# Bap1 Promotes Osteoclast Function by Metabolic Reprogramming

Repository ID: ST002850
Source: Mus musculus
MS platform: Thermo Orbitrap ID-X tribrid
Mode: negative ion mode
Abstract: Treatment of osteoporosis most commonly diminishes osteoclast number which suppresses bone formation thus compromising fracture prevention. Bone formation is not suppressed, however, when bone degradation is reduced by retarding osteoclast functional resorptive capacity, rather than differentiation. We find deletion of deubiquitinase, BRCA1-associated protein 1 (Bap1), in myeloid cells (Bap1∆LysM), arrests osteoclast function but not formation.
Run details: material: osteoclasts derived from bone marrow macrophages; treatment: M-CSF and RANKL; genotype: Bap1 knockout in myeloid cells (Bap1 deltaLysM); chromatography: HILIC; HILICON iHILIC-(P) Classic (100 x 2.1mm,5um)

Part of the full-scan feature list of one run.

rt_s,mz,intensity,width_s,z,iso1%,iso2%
440,629.131,9.7e3,11,1,26,-
440,175.036,8.3e3,10,-,-,-
440,221.060,5.5e3,8,-,-,-
440,453.076,5.0e3,8,-,-,-
440,530.174,4.9e3,10,-,-,-
440,152.002,4.4e3,11,-,-,-
440,134.895,3.3e3,17,-,-,-
440,101.061,2.7e3,62,-,-,-
440,240.019,2.0e3,10,-,-,-
440,134.865,1.9e3,15,-,-,-
440,134.061,1.5e3,83,-,-,-
442,123.902,2.7e4,10,-,-,-
442,124.007,2.4e4,13,-,-,-
442,100.986,1.6e4,13,-,-,-
442,118.999,1.5e4,11,-,-,-
442,93.001,1.4e4,10,-,-,-
442,629.137,1.3e4,10,1,19,-
442,88.988,1.2e4,11,-,-,-
442,319.043,4.6e3,10,-,-,-
442,170.997,4.1e3,32,-,-,-
442,148.044,1.6e3,36,-,-,-
442,216.830,1.4e3,17,-,-,-
442,163.051,1.3e3,36,-,-,-
442,92.034,1.2e3,40,-,-,-
444,282.020,3.3e4,9,2,18,-
444,173.009,1.9e4,6,-,-,-
444,587.031,1.3e4,11,1,18,-
444,174.957,1.3e4,19,-,-,-
444,587.025,9.7e3,13,1,24,-
444,144.975,9.7e3,53,-,-,-
444,114.056,9.5e3,21,-,-,-
444,324.037,9.0e3,9,2,26,-
444,96.977,8.3e3,58,-,-,-
444,649.084,6.1e3,8,-,-,-
444,149.009,4.3e3,11,-,-,-
444,141.021,3.2e3,19,-,-,-
444,283.099,2.4e3,8,-,-,-
444,522.041,1.9e3,8,-,-,-
444,107.036,1.6e3,17,-,-,-
444,453.020,1.5e3,8,-,-,-
444,609.012,1.3e3,8,-,-,-
446,112.052,2.7e4,127,1,5,-
446,99.020,2.1e4,62,-,-,-
446,91.040,1.2e4,19,-,-,-
446,85.030,6.8e3,34,-,-,-
446,255.230,5.7e3,38,-,-,-
446,133.052,1.7e3,62,-,-,-
446,167.058,1.7e3,56,-,-,-
446,68.996,1.4e3,36,-,-,-
446,158.036,1.3e3,111,-,-,-
448,274.141,3.6e4,9,1,16,-
448,384.033,2.1e4,9,1,11,-
448,180.522,1.2e4,9,-,-,-
448,469.052,1.0e4,9,2,44,-
448,363.048,9.3e3,8,-,-,-
448,135.045,7.2e3,46,-,-,-
448,460.028,6.5e3,11,-,-,-
448,285.132,5.2e3,9,-,-,-
448,364.082,3.0e3,9,-,-,-
448,90.513,1.7e3,9,-,-,-
448,179.056,1.6e3,13,-,-,-
448,228.205,1.5e3,72,-,-,-
448,90.514,1.5e3,9,-,-,-
448,130.062,1.5e3,21,-,-,-
448,152.072,1.4e3,49,-,-,-
450,725.111,7.6e3,8,-,-,-
450,289.116,7.4e3,9,-,-,-
450,202.120,3.2e3,8,-,-,-
450,184.002,2.9e3,9,-,-,-
450,282.085,2.6e3,8,-,-,-
450,440.029,2.4e3,9,-,-,-
450,482.010,2.3e3,8,-,-,-
450,271.033,1.6e3,9,-,-,-
450,186.114,1.4e3,64,-,-,-
450,285.271,1.3e3,9,-,-,-
450,173.045,1.3e3,34,-,-,-
452,129.019,2.7e4,13,1,8,-
452,85.030,1.1e4,11,-,-,-
452,111.009,7.3e3,13,-,-,-
453,116.035,1.8e4,30,-,-,-
453,109.041,5.9e3,99,-,-,-
453,206.067,1.7e3,13,-,-,-
455,116.928,3.8e4,38,-,-,-
455,194.906,2.9e4,36,-,-,-
455,270.029,2.0e4,13,-,-,-
455,121.041,1.9e4,45,-,-,-
455,100.986,1.7e4,15,-,-,-
455,154.966,1.5e4,11,-,-,-
455,172.958,7.5e3,34,-,-,-
455,117.929,4.2e3,38,-,-,-
455,272.883,3.4e3,15,-,-,-
455,195.906,3.2e3,34,-,-,-
455,166.957,2.6e3,25,-,-,-
455,918.338,2.3e3,8,-,-,-
455,458.030,2.1e3,10,-,-,-
455,270.925,2.0e3,8,-,-,-
455,324.530,1.7e3,10,-,-,-
455,272.025,1.3e3,9,-,-,-
455,192.911,1.2e3,36,-,-,-
457,130.087,2.1e4,17,-,-,-
